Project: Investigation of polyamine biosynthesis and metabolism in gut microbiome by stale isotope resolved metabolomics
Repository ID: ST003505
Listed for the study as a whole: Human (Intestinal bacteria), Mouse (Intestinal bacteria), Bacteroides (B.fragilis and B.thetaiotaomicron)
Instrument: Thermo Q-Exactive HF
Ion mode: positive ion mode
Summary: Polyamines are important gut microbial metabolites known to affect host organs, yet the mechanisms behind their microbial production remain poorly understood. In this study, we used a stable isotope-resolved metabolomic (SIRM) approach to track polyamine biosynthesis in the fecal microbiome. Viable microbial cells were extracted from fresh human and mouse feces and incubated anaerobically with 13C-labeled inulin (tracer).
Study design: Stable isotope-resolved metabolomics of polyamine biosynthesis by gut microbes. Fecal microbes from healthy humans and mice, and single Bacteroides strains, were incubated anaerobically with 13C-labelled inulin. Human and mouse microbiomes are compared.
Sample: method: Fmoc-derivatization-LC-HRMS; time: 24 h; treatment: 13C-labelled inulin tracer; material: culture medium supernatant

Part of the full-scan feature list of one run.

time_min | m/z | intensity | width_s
3.30 | 149.045 | 5.1e5 | 2
3.31 | 121.101 | 8.2e5 | 4
3.31 | 130.008 | 6.9e5 | 11
3.31 | 274.118 | 2.1e6 | 7
3.31 | 102.128 | 1.5e6 | 14
3.31 | 83.086 | 7.7e5 | 5
3.31 | 130.154 | 6.1e5 | 7
3.32 | 225.123 | 2.0e6 | 7
3.32 | 265.115 | 5.1e5 | 7
3.32 | 81.070 | 2.3e6 | 4
3.32 | 87.045 | 6.2e5 | 7
3.34 | 128.951 | 8.1e5 | 58
3.35 | 175.016 | 7.8e5 | 7
3.35 | 130.065 | 7.2e5 | 11
3.35 | 149.045 | 6.0e5 | 3
3.36 | 172.006 | 1.2e6 | 7
3.36 | 88.113 | 8.0e5 | 4
3.36 | 79.055 | 2.0e6 | 7
3.36 | 91.039 | 1.8e6 | 3
3.36 | 149.977 | 1.3e6 | 11
3.37 | 130.154 | 6.7e5 | 4
3.38 | 130.123 | 6.6e5 | 4
3.38 | 149.045 | 6.0e5 | 1
3.38 | 143.143 | 9.4e5 | 28
3.39 | 81.070 | 2.4e6 | 4
3.39 | 244.108 | 8.0e5 | 5
3.39 | 83.086 | 7.4e5 | 4
3.39 | 149.045 | 5.2e5 | 1
3.40 | 136.021 | 1.8e6 | 4
3.43 | 264.044 | 9.6e5 | 8
3.43 | 80.050 | 1.1e6 | 8
3.44 | 241.117 | 2.4e6 | 6
3.44 | 300.198 | 3.3e6 | 5
3.44 | 223.107 | 6.2e5 | 6
3.44 | 149.045 | 6.1e5 | 3
3.45 | 240.114 | 1.8e6 | 6
3.45 | 108.053 | 1.2e6 | 25
3.45 | 238.107 | 1.2e6 | 6
3.45 | 87.045 | 6.3e5 | 26
3.45 | 231.112 | 5.6e5 | 6
3.46 | 81.070 | 2.2e6 | 2
3.46 | 91.039 | 1.9e6 | 5
3.47 | 169.076 | 2.3e6 | 5
3.47 | 149.045 | 5.8e5 | 3
3.48 | 79.055 | 2.0e6 | 3
3.49 | 91.039 | 1.8e6 | 1
3.49 | 80.050 | 1.1e6 | 3
3.49 | 83.086 | 7.4e5 | 3
3.49 | 115.075 | 6.8e5 | 8
3.49 | 112.076 | 5.0e5 | 7
3.50 | 231.096 | 1.6e6 | 6
3.50 | 130.123 | 6.6e5 | 7
3.51 | 91.039 | 1.9e6 | 2
3.51 | 251.082 | 1.3e6 | 6
3.51 | 136.021 | 1.9e6 | 7
3.51 | 135.117 | 1.4e6 | 22
3.51 | 245.095 | 8.6e5 | 7
3.52 | 81.070 | 2.4e6 | 8
3.52 | 115.075 | 6.5e5 | 13
3.52 | 104.050 | 2.3e6 | 2
3.52 | 149.045 | 5.9e5 | 2
3.53 | 294.861 | 9.8e5 | 5
3.53 | 219.112 | 6.7e5 | 6
3.54 | 278.185 | 8.2e5 | 4
3.55 | 102.128 | 1.4e6 | 15
3.55 | 80.050 | 1.1e6 | 10
3.55 | 149.045 | 6.3e5 | 2
3.55 | 91.039 | 1.9e6 | 4
3.56 | 130.154 | 6.6e5 | 13
3.56 | 371.227 | 5.1e5 | 5
3.56 | 388.253 | 2.0e6 | 5
3.57 | 88.113 | 8.2e5 | 13
3.57 | 130.008 | 7.9e5 | 17
3.57 | 229.118 | 5.8e5 | 5
3.57 | 236.112 | 5.4e5 | 6
3.58 | 172.112 | 4.8e5 | 7
3.60 | 85.065 | 1.0e6 | 38
3.60 | 288.134 | 7.1e5 | 8
3.60 | 130.154 | 6.5e5 | 9
3.60 | 130.123 | 6.3e5 | 8
3.62 | 278.178 | 5.5e5 | 6
3.62 | 263.139 | 2.5e6 | 5
3.62 | 91.039 | 1.8e6 | 2
3.62 | 231.116 | 5.3e5 | 6
3.63 | 296.188 | 2.1e6 | 6
3.63 | 295.185 | 6.1e5 | 6
3.63 | 313.215 | 6.0e5 | 5
3.63 | 136.021 | 2.0e6 | 7
3.64 | 81.070 | 2.5e6 | 15
3.64 | 318.170 | 6.1e5 | 4
3.64 | 210.112 | 5.0e5 | 7
3.65 | 315.151 | 8.4e5 | 4
3.66 | 316.155 | 2.8e6 | 4
3.66 | 258.152 | 9.1e5 | 5
3.66 | 276.162 | 2.0e6 | 5
3.66 | 292.166 | 1.6e6 | 6
3.66 | 229.153 | 9.2e5 | 5
3.67 | 149.045 | 6.6e5 | 2
3.67 | 130.154 | 6.3e5 | 7
3.67 | 91.039 | 1.9e6 | 3
3.67 | 139.112 | 1.5e6 | 18
3.67 | 270.182 | 7.1e5 | 6
3.68 | 80.050 | 1.0e6 | 2
3.68 | 149.977 | 7.2e5 | 38
3.68 | 275.159 | 5.9e5 | 5
3.69 | 130.008 | 8.4e5 | 43
3.69 | 95.086 | 6.9e5 | 60
3.69 | 170.117 | 6.6e5 | 7
3.69 | 146.060 | 5.2e5 | 7
3.70 | 83.086 | 7.7e5 | 15
3.71 | 227.081 | 7.4e5 | 5
3.71 | 207.113 | 1.3e6 | 6
3.72 | 120.024 | 9.1e5 | 20
3.72 | 130.154 | 6.8e5 | 6
3.73 | 136.021 | 1.8e6 | 6
3.74 | 183.113 | 1.0e6 | 8
3.74 | 300.216 | 8.0e5 | 5
3.74 | 120.039 | 1.8e6 | 4
3.74 | 328.176 | 1.4e6 | 8
3.74 | 261.123 | 8.7e5 | 7
3.74 | 130.123 | 6.3e5 | 7
3.75 | 226.047 | 1.8e6 | 6
3.75 | 416.227 | 1.4e6 | 7
3.75 | 88.113 | 8.1e5 | 12
3.75 | 224.041 | 7.6e5 | 6
3.75 | 245.095 | 5.3e5 | 5
3.75 | 149.045 | 5.9e5 | 2
3.75 | 115.075 | 4.8e5 | 11
3.76 | 79.055 | 2.1e6 | 20
3.76 | 91.039 | 1.9e6 | 3
3.76 | 101.096 | 1.8e6 | 4
3.76 | 118.032 | 7.4e5 | 5
3.76 | 350.206 | 1.0e6 | 5
3.77 | 97.065 | 5.5e5 | 23
3.79 | 183.091 | 1.3e6 | 5
3.79 | 149.045 | 6.4e5 | 3
3.79 | 432.280 | 1.8e6 | 5
3.79 | 258.123 | 1.2e6 | 6
3.79 | 87.045 | 6.2e5 | 7
3.79 | 130.065 | 4.9e5 | 7
3.80 | 130.154 | 7.3e5 | 7
3.81 | 136.021 | 1.7e6 | 4
3.83 | 130.154 | 7.0e5 | 6
3.83 | 149.045 | 6.1e5 | 6
3.83 | 101.096 | 1.5e6 | 4
3.83 | 97.065 | 5.9e5 | 5
3.84 | 139.112 | 1.5e6 | 2
3.84 | 120.024 | 9.8e5 | 29
3.85 | 136.021 | 1.8e6 | 10
3.85 | 130.123 | 6.3e5 | 4
3.86 | 136.021 | 1.8e6 | 2
3.86 | 81.070 | 2.4e6 | 4
3.87 | 79.055 | 2.0e6 | 4
3.87 | 91.039 | 1.8e6 | 2
3.87 | 121.101 | 8.5e5 | 60
3.87 | 83.086 | 7.7e5 | 34
3.87 | 111.117 | 6.1e5 | 163
3.87 | 261.159 | 5.5e5 | 5
3.88 | 162.055 | 4.9e5 | 5
3.90 | 97.065 | 5.5e5 | 13
3.91 | 80.050 | 1.2e6 | 24
3.91 | 291.154 | 1.1e6 | 5
3.91 | 211.133 | 7.5e5 | 6
3.91 | 130.154 | 7.1e5 | 4
3.92 | 183.113 | 1.8e6 | 6
3.92 | 102.128 | 1.5e6 | 24
3.92 | 155.118 | 6.7e5 | 5
3.92 | 213.150 | 6.3e5 | 4
3.94 | 91.039 | 1.7e6 | 4
3.94 | 139.112 | 1.5e6 | 18
3.94 | 243.112 | 6.5e5 | 5
3.94 | 233.126 | 6.1e5 | 5
3.94 | 101.096 | 1.7e6 | 5
3.95 | 135.117 | 1.3e6 | 19
3.96 | 195.113 | 1.5e6 | 5
3.96 | 101.097 | 1.5e6 | 3
3.98 | 116.053 | 1.5e6 | 13
3.98 | 79.055 | 2.0e6 | 9
3.98 | 476.306 | 1.6e6 | 5
3.99 | 289.123 | 9.6e5 | 5
3.99 | 88.113 | 8.2e5 | 15
3.99 | 87.081 | 9.7e5 | 88
4.00 | 123.044 | 1.2e6 | 4
4.00 | 128.107 | 9.3e5 | 7
4.00 | 216.081 | 6.4e5 | 10
4.00 | 332.871 | 5.9e5 | 5
4.00 | 217.097 | 5.0e5 | 6
4.02 | 123.044 | 1.1e6 | 5
4.03 | 136.021 | 1.7e6 | 5
4.03 | 178.086 | 1.2e6 | 6
4.03 | 199.144 | 1.1e6 | 5
4.03 | 235.019 | 6.9e5 | 5
4.03 | 130.123 | 6.1e5 | 4
4.04 | 214.994 | 1.9e6 | 6
4.04 | 170.117 | 5.3e5 | 5
4.06 | 91.039 | 1.9e6 | 9
4.06 | 146.060 | 9.4e5 | 6
4.06 | 130.154 | 7.4e5 | 12
4.06 | 192.065 | 7.0e5 | 5
4.06 | 115.039 | 8.8e5 | 7
4.06 | 228.018 | 6.3e5 | 5
4.06 | 183.149 | 5.6e5 | 7
4.06 | 150.004 | 5.3e5 | 6
4.07 | 212.014 | 7.2e5 | 5
4.07 | 87.045 | 6.7e5 | 12
4.07 | 220.097 | 5.9e5 | 5
4.07 | 152.011 | 1.2e6 | 6
4.07 | 238.107 | 1.2e6 | 6
4.08 | 148.039 | 1.7e6 | 9
4.08 | 101.096 | 1.5e6 | 2
4.08 | 212.141 | 8.2e5 | 7
4.08 | 136.021 | 2.0e6 | 3
4.08 | 230.024 | 1.5e6 | 6
4.08 | 273.058 | 8.3e5 | 5
4.08 | 271.051 | 6.0e5 | 5
4.09 | 81.070 | 2.4e6 | 4
4.10 | 224.074 | 1.3e6 | 5
4.10 | 95.086 | 7.4e5 | 16
4.10 | 213.150 | 5.1e5 | 3
4.12 | 277.154 | 1.4e6 | 6
4.13 | 80.050 | 1.0e6 | 3
4.14 | 520.332 | 1.5e6 | 5
4.14 | 130.154 | 7.4e5 | 10
4.15 | 136.021 | 1.8e6 | 4
4.15 | 213.159 | 1.2e6 | 7
4.15 | 183.113 | 8.4e5 | 5
4.15 | 81.070 | 2.3e6 | 4
4.15 | 231.116 | 1.3e6 | 5
4.17 | 357.214 | 2.4e6 | 5
4.18 | 294.173 | 1.2e6 | 6
4.18 | 334.177 | 6.0e5 | 5
4.19 | 80.050 | 1.1e6 | 4
4.20 | 101.096 | 1.6e6 | 3
4.20 | 108.053 | 1.1e6 | 26
4.21 | 135.044 | 1.4e6 | 5
4.21 | 130.154 | 7.3e5 | 14
4.21 | 130.155 | 7.0e5 | 5
4.22 | 198.127 | 3.0e6 | 5
4.24 | 81.070 | 2.4e6 | 3
4.24 | 79.055 | 2.0e6 | 8
4.24 | 91.039 | 2.0e6 | 1
4.24 | 101.096 | 1.6e6 | 3
4.24 | 139.112 | 1.5e6 | 11
4.24 | 135.117 | 1.3e6 | 64
4.24 | 149.045 | 5.9e5 | 18
4.26 | 130.123 | 6.4e5 | 4
4.26 | 115.112 | 1.3e6 | 92
4.26 | 564.358 | 1.2e6 | 5
4.27 | 326.263 | 9.5e5 | 7
4.27 | 163.133 | 7.6e5 | 33
4.27 | 153.102 | 6.5e5 | 6
4.28 | 203.147 | 2.2e6 | 6
4.28 | 198.176 | 5.9e5 | 6
4.28 | 202.143 | 5.8e5 | 6
4.28 | 169.141 | 2.6e6 | 5
4.28 | 235.200 | 2.4e6 | 6
4.28 | 304.191 | 1.8e6 | 6
4.28 | 136.021 | 1.8e6 | 6
4.28 | 216.186 | 1.7e6 | 6
4.28 | 187.152 | 1.4e6 | 6
4.28 | 156.138 | 1.3e6 | 6
4.28 | 282.209 | 1.2e6 | 6
4.28 | 158.154 | 7.5e5 | 5
4.28 | 168.138 | 6.7e5 | 5
4.28 | 303.187 | 5.9e5 | 6
4.28 | 354.159 | 4.9e5 | 6
4.29 | 245.184 | 3.0e6 | 5
4.29 | 128.116 | 2.2e6 | 6
4.29 | 199.179 | 2.1e6 | 6
4.29 | 116.107 | 8.7e5 | 7
4.29 | 162.121 | 8.6e5 | 5
4.29 | 299.235 | 8.6e5 | 6
4.29 | 174.148 | 5.3e5 | 5
4.30 | 263.195 | 2.7e6 | 5
4.30 | 188.191 | 1.4e6 | 6
4.30 | 118.040 | 9.4e5 | 2
4.30 | 283.094 | 7.7e5 | 7
4.30 | 374.170 | 6.4e5 | 6
4.30 | 299.086 | 7.5e5 | 6
4.30 | 234.197 | 7.3e5 | 6
4.31 | 127.112 | 9.2e5 | 246
4.31 | 282.091 | 6.4e5 | 5
4.31 | 280.084 | 1.0e6 | 6
4.32 | 114.091 | 2.7e6 | 13
4.32 | 79.055 | 1.9e6 | 13
4.32 | 136.021 | 1.7e6 | 2
4.32 | 195.026 | 5.6e5 | 11
4.33 | 118.040 | 3.0e6 | 2
4.33 | 205.011 | 1.4e6 | 11
4.34 | 120.047 | 9.1e5 | 3
4.34 | 149.045 | 6.7e5 | 12
4.34 | 87.044 | 1.4e6 | 5
4.34 | 526.330 | 1.1e6 | 4
4.34 | 137.060 | 8.6e5 | 110
4.34 | 151.042 | 5.5e5 | 11
4.35 | 81.070 | 2.5e6 | 6
4.35 | 101.096 | 1.7e6 | 3
4.35 | 212.164 | 9.1e5 | 5
4.36 | 293.045 | 3.1e6 | 7
4.36 | 119.044 | 9.5e5 | 5
4.36 | 321.998 | 9.2e5 | 7
4.36 | 95.086 | 7.4e5 | 38
4.36 | 133.032 | 6.2e5 | 10
4.36 | 85.065 | 1.0e6 | 30
4.37 | 130.123 | 6.7e5 | 9
4.38 | 136.021 | 1.7e6 | 5
4.38 | 120.081 | 1.3e6 | 5
4.38 | 223.021 | 1.1e6 | 10
4.38 | 222.133 | 7.6e5 | 5
4.38 | 121.050 | 5.1e5 | 6
4.38 | 267.110 | 3.0e6 | 6
4.38 | 87.045 | 1.8e6 | 6
4.38 | 246.126 | 1.7e6 | 6
4.38 | 119.033 | 1.6e6 | 7
4.38 | 489.249 | 1.2e6 | 4
4.38 | 217.133 | 8.4e5 | 5
4.38 | 154.073 | 8.2e5 | 5
4.38 | 518.258 | 7.7e5 | 4
4.38 | 145.076 | 7.1e5 | 7
4.39 | 149.977 | 6.6e5 | 20
4.39 | 296.183 | 6.0e5 | 6
4.39 | 304.696 | 5.7e5 | 5
4.39 | 608.384 | 9.6e5 | 5
4.39 | 290.186 | 7.0e5 | 7
4.42 | 81.070 | 2.3e6 | 2
4.42 | 130.154 | 8.1e5 | 9
4.42 | 134.060 | 2.8e6 | 6
4.43 | 130.154 | 6.8e5 | 4
4.43 | 116.071 | 5.5e5 | 15
4.44 | 213.159 | 2.0e6 | 6
4.44 | 407.192 | 9.5e5 | 4
4.44 | 390.165 | 2.0e6 | 5
4.45 | 435.223 | 1.6e6 | 5
4.46 | 401.139 | 5.1e5 | 5
4.46 | 402.143 | 1.7e6 | 5
4.46 | 101.096 | 1.6e6 | 3
4.46 | 162.055 | 8.2e5 | 5
4.47 | 91.039 | 1.4e6 | 2
4.47 | 80.050 | 1.1e6 | 15
4.48 | 326.709 | 1.2e6 | 5
4.48 | 261.123 | 7.8e5 | 7
4.48 | 335.222 | 7.4e5 | 5
4.48 | 143.107 | 5.2e5 | 299
4.48 | 318.196 | 8.5e5 | 5
4.48 | 130.154 | 8.2e5 | 7
4.48 | 652.410 | 5.2e5 | 5
4.50 | 81.070 | 2.2e6 | 2
4.50 | 149.045 | 5.7e5 | 6
4.50 | 258.152 | 4.9e5 | 6
4.50 | 130.123 | 6.1e5 | 4
4.50 | 128.951 | 5.1e5 | 55
4.51 | 139.112 | 1.6e6 | 19
4.52 | 294.173 | 2.0e6 | 5
4.52 | 293.169 | 6.6e5 | 5
4.53 | 130.065 | 8.9e5 | 7
4.53 | 259.165 | 4.9e5 | 7
4.54 | 114.091 | 2.8e6 | 15
4.54 | 121.065 | 9.7e5 | 5
4.54 | 227.049 | 5.8e5 | 6
4.55 | 81.070 | 2.2e6 | 3
4.55 | 130.154 | 7.7e5 | 5
4.56 | 101.096 | 1.5e6 | 10
4.56 | 121.065 | 9.4e5 | 5
4.56 | 91.039 | 1.8e6 | 12
4.57 | 79.055 | 1.8e6 | 3
4.57 | 149.045 | 5.8e5 | 2
4.58 | 348.722 | 1.5e6 | 5
4.58 | 390.165 | 1.1e6 | 5
4.58 | 357.235 | 1.0e6 | 5
4.58 | 340.209 | 7.6e5 | 4
4.59 | 91.039 | 1.6e6 | 2
4.59 | 407.192 | 5.1e5 | 6
4.59 | 81.070 | 2.2e6 | 3
4.60 | 149.045 | 5.8e5 | 3
4.61 | 121.101 | 8.0e5 | 62
4.62 | 350.149 | 2.3e6 | 5
4.62 | 311.138 | 2.3e6 | 5
4.62 | 245.139 | 5.9e5 | 3
4.63 | 267.110 | 9.0e5 | 6
4.63 | 118.065 | 6.6e5 | 3
4.64 | 114.091 | 2.7e6 | 2
4.64 | 374.170 | 1.6e6 | 5
4.64 | 130.154 | 8.4e5 | 8
4.65 | 81.070 | 2.2e6 | 7
4.65 | 120.081 | 1.3e6 | 6
4.65 | 379.248 | 1.0e6 | 5
4.65 | 85.065 | 1.0e6 | 45
4.65 | 246.126 | 9.2e5 | 5
4.66 | 370.735 | 9.5e5 | 5
4.66 | 143.039 | 5.9e5 | 31
4.66 | 130.155 | 8.0e5 | 6
4.67 | 155.070 | 5.0e5 | 8
4.68 | 195.113 | 6.1e5 | 6
4.68 | 130.122 | 5.8e5 | 3
4.70 | 101.096 | 1.6e6 | 4
4.71 | 247.144 | 1.8e6 | 6
4.71 | 102.128 | 1.6e6 | 45
4.71 | 179.063 | 1.1e6 | 7
4.71 | 130.123 | 6.5e5 | 3
4.71 | 258.019 | 2.1e6 | 5
